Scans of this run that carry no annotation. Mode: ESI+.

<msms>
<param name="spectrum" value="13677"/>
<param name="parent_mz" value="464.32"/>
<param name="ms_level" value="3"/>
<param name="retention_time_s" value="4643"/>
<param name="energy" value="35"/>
<m_z>160.982 239.420 241.115 283.080 302.613 304.266 360.393 386.968 387.604 391.331 392.548 400.334 402.369 404.287 405.186 407.265 411.310 418.117 419.395 420.385 421.375 428.200 429.669 436.103 446.213 447.428 449.480</m_z>
<intensity>4.1 5.7 8.9 13.5 6.2 16.9 7.2 15.7 13.4 8.7 6.6 5.6 8.6 100.0 5.2 4.6 7.2 9.9 4.7 14.4 4.6 4.7 16.4 14.3 24.5 30.6 9.6</intensity>
</msms>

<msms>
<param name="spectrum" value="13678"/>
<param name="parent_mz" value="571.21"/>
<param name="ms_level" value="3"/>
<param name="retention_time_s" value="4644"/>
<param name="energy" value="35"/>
<m_z>253.233 297.549 342.196 420.199 448.231 452.280 462.254 464.257 465.125 543.364 544.432 553.470 554.289 556.399</m_z>
<intensity>4.1 25.0 10.7 12.6 4.7 8.1 13.0 100.0 10.7 7.5 15.3 46.1 14.5 5.3</intensity>
</msms>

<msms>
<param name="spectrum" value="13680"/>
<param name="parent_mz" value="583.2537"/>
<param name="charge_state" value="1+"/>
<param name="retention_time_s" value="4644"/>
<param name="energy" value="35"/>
<m_z>402.249 523.340 548.344 565.339 566.369 568.297 569.374</m_z>
<intensity>12.4 7.6 8.7 100.0 11.8 84.6 13.6</intensity>
</msms>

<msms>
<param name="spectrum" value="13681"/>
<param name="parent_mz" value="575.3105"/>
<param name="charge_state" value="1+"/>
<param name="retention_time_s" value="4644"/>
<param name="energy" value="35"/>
<m_z>288.210</m_z>
<intensity>100.0</intensity>
</msms>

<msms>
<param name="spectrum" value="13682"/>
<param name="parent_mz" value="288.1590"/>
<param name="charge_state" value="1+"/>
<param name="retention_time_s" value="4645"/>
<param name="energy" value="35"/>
<m_z>85.909 134.931 135.995 161.025 162.036 175.014 203.139 204.021</m_z>
<intensity>17.3 100.0 22.1 27.5 8.0 5.8 28.1 9.1</intensity>
</msms>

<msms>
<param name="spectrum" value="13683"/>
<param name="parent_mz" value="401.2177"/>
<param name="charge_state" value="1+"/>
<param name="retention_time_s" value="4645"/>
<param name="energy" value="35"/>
<m_z>113.970 288.164</m_z>
<intensity>6.2 100.0</intensity>
</msms>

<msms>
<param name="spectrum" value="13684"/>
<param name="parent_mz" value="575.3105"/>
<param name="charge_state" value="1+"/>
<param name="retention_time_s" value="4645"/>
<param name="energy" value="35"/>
<m_z>288.208 289.250</m_z>
<intensity>100.0 14.3</intensity>
</msms>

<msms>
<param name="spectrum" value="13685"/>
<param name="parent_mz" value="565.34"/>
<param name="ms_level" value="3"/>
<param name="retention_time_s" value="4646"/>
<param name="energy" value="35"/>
<m_z>522.399 523.333 537.361 547.345 548.415 550.314 551.356</m_z>
<intensity>6.2 100.0 15.2 14.9 5.9 65.8 5.5</intensity>
</msms>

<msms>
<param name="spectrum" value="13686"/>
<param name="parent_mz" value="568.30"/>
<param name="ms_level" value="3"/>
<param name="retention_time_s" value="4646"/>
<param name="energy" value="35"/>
<m_z>481.399 495.432 509.326 553.286 554.367</m_z>
<intensity>6.3 7.1 28.1 100.0 12.0</intensity>
</msms>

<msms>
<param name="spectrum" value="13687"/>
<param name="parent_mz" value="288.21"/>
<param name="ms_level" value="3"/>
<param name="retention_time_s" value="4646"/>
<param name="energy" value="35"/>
<m_z>85.907 111.832 134.989 160.998 166.176 175.131 203.095</m_z>
<intensity>14.5 8.5 100.0 27.5 5.5 8.9 38.3</intensity>
</msms>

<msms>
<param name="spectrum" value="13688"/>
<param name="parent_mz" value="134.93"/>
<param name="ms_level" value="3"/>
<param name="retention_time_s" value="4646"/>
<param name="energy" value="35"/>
<m_z>76.784 78.923 88.659</m_z>
<intensity>100.0 85.8 60.4</intensity>
</msms>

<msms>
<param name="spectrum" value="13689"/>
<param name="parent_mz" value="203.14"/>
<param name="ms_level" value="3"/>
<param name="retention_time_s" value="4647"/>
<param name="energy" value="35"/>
<m_z>134.898 145.018 161.067 173.035 175.069 185.045</m_z>
<intensity>100.0 22.0 8.8 36.0 23.3 24.5</intensity>
</msms>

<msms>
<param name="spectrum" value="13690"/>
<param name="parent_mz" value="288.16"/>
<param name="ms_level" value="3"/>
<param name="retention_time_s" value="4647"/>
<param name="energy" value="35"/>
<m_z>86.014 134.978 152.180 161.106 175.002 202.936</m_z>
<intensity>21.6 100.0 8.8 23.4 8.9 37.7</intensity>
</msms>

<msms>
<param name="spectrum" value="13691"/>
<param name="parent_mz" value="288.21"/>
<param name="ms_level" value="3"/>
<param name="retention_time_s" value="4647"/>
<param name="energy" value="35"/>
<m_z>86.022 97.804 112.000 117.032 130.873 134.936 152.923 160.959 166.230 175.196 203.090 270.351</m_z>
<intensity>34.7 5.8 6.8 8.7 4.6 100.0 6.8 33.7 14.5 6.5 38.1 13.7</intensity>
</msms>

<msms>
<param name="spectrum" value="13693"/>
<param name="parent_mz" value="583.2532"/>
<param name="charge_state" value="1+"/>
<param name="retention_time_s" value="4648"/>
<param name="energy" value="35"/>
<m_z>402.274 523.375 548.409 565.341 566.351 568.330 569.397</m_z>
<intensity>17.7 6.8 12.7 100.0 12.8 85.7 12.6</intensity>
</msms>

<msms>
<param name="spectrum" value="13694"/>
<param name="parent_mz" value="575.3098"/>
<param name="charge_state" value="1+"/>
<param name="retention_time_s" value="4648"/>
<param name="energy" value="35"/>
<m_z>288.193</m_z>
<intensity>100.0</intensity>
</msms>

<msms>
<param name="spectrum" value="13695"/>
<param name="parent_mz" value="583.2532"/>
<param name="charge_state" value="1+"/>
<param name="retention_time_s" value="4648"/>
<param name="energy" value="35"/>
<m_z>402.286 403.288 523.445 524.525 547.569 548.342 549.394 565.347 566.344 568.282 569.354</m_z>
<intensity>15.6 4.9 5.5 4.1 4.1 8.4 4.0 92.4 42.9 100.0 27.7</intensity>
</msms>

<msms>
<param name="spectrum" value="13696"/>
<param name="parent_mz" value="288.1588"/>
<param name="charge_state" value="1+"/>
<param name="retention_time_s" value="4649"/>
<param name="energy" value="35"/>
<m_z>85.974 134.947 135.991 144.997 153.054 161.046 162.078 175.053 203.129 204.100 270.275</m_z>
<intensity>15.0 100.0 23.1 4.2 4.1 27.0 7.3 5.7 32.6 15.5 5.4</intensity>
</msms>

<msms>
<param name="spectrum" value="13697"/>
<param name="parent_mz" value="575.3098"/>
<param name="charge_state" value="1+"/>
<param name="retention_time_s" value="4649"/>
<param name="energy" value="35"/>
<m_z>288.201 289.146 567.016</m_z>
<intensity>100.0 9.8 10.1</intensity>
</msms>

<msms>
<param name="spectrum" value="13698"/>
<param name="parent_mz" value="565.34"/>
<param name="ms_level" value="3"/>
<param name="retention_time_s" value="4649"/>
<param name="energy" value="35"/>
<m_z>505.390 523.301 537.433 547.360 548.374 550.329 551.331</m_z>
<intensity>4.0 100.0 13.6 17.9 5.1 65.4 4.2</intensity>
</msms>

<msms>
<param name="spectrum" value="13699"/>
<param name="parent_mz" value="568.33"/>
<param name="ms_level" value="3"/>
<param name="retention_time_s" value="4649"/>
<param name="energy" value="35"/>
<m_z>481.358 495.292 509.317 553.291 554.317</m_z>
<intensity>5.3 4.5 24.5 100.0 13.9</intensity>
</msms>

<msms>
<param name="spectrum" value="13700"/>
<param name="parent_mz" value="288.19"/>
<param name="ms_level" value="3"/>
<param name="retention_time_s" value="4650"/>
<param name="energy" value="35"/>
<m_z>86.084 98.070 131.042 135.030 160.949 166.010 175.037 203.038 270.233</m_z>
<intensity>19.2 5.0 6.0 100.0 31.3 4.9 12.0 32.7 8.9</intensity>
</msms>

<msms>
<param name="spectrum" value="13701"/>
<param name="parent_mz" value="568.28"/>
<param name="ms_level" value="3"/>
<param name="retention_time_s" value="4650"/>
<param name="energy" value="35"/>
<m_z>481.393 495.344 509.305 510.374 553.289 554.348</m_z>
<intensity>4.0 4.9 31.7 6.6 100.0 24.8</intensity>
</msms>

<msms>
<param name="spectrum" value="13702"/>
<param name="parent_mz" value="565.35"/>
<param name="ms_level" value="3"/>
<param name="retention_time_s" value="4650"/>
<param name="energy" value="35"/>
<m_z>397.334 505.313 522.493 523.328 524.409 537.323 538.409 547.267 548.343 550.334 551.466</m_z>
<intensity>6.0 4.5 9.4 100.0 28.4 13.7 4.0 17.0 13.2 62.5 25.3</intensity>
</msms>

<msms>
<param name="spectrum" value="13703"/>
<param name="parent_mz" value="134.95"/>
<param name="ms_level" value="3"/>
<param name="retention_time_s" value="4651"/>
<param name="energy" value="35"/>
<m_z>77.040 78.965 106.912</m_z>
<intensity>70.3 100.0 37.5</intensity>
</msms>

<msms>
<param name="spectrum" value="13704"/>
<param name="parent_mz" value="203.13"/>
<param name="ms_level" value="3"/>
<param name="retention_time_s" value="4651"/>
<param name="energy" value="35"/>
<m_z>135.032 143.052 145.075 160.985 170.924 173.046 175.153 185.069</m_z>
<intensity>100.0 4.6 50.5 12.7 5.9 31.7 50.5 10.4</intensity>
</msms>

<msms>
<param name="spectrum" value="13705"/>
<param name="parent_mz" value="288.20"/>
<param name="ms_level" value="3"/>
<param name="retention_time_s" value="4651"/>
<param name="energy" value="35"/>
<m_z>83.908 85.893 111.996 135.013 152.214 160.950 185.086 202.988</m_z>
<intensity>4.7 7.7 9.8 100.0 4.8 22.8 4.7 50.4</intensity>
</msms>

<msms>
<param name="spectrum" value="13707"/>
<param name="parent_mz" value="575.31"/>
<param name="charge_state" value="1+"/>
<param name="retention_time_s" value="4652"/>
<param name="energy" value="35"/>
<m_z>288.174</m_z>
<intensity>100.0</intensity>
</msms>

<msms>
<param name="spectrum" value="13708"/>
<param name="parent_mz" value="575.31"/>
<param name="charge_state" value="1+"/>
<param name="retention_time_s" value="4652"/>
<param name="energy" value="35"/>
<m_z>288.167 289.284</m_z>
<intensity>100.0 4.8</intensity>
</msms>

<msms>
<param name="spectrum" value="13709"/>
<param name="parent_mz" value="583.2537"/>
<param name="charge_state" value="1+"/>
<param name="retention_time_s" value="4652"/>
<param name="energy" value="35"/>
<m_z>402.265 523.359 547.613 548.326 565.322 566.326 568.282 569.330</m_z>
<intensity>14.0 5.9 4.3 9.9 100.0 7.9 85.2 15.6</intensity>
</msms>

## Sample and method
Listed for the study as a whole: food metagenome, blank sample
MS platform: LTQ-FT (Thermo Fisher Scientific)
Sample: organism: food metagenome; food: Pork sausage Vienna
Dataset: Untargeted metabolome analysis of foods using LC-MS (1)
